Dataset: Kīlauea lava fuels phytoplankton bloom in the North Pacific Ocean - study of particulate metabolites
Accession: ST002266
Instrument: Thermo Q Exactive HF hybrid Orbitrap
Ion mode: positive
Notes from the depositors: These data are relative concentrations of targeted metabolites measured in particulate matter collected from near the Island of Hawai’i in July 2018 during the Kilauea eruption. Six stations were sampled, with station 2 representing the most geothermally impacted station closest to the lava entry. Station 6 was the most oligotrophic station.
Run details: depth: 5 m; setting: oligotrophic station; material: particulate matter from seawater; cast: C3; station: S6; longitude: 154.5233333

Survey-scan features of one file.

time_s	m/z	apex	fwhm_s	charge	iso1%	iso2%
1066	414.7047	3.3e4	36	-	-	-
1066	144.9677	3.3e4	22	-	-	-
1067	140.9035	4.2e4	44	-	-	-
1067	144.9957	5.3e4	4	-	-	-
1067	136.0216	1.5e5	36	-	-	-
1067	94.5461	8.5e4	11	-	-	-
1068	110.5220	4.0e4	2	-	-	-
1068	182.8701	3.6e4	44	-	-	-
1068	198.8622	5.9e4	38	-	-	-
1069	722.9782	5.6e4	189	-	-	-
1069	173.0673	3.5e4	94	-	-	-
1073	96.9223	6.0e4	59	-	-	-
1074	107.9672	5.9e4	27	-	-	-
1074	398.7128	5.0e4	46	-	-	-
1075	425.2875	1.2e5	80	1	25	-
1075	147.9773	6.6e4	374	-	-	-
1075	306.8191	4.5e4	30	-	-	-
1075	262.9262	5.8e4	39	-	-	-
1075	145.9855	8.8e5	593	-	-	-
1075	217.1046	7.0e4	79	-	-	-
1075	365.1360	5.6e4	37	-	-	-
1075	218.1571	5.2e4	57	-	-	-
1076	200.1466	5.1e5	89	-	-	-
1076	105.9541	1.5e5	340	-	-	-
1076	231.9285	8.9e4	27	-	-	-
1076	190.9019	7.6e4	25	-	-	-
1076	180.8731	1.1e5	47	-	-	-
1076	94.5463	7.9e4	8	-	-	-
1077	396.7157	4.9e4	34	1	31	-
1077	103.9559	3.7e5	8	-	-	-
1077	221.8996	2.2e5	56	-	-	-
1077	145.9792	1.4e5	459	-	-	-
1077	223.8967	7.1e4	56	-	-	-
1077	201.1499	5.3e4	72	-	-	-
1079	129.1151	1.7e5	1	-	-	-
1079	268.1305	1.0e5	2	-	-	-
1079	175.0615	1.0e5	1	-	-	-
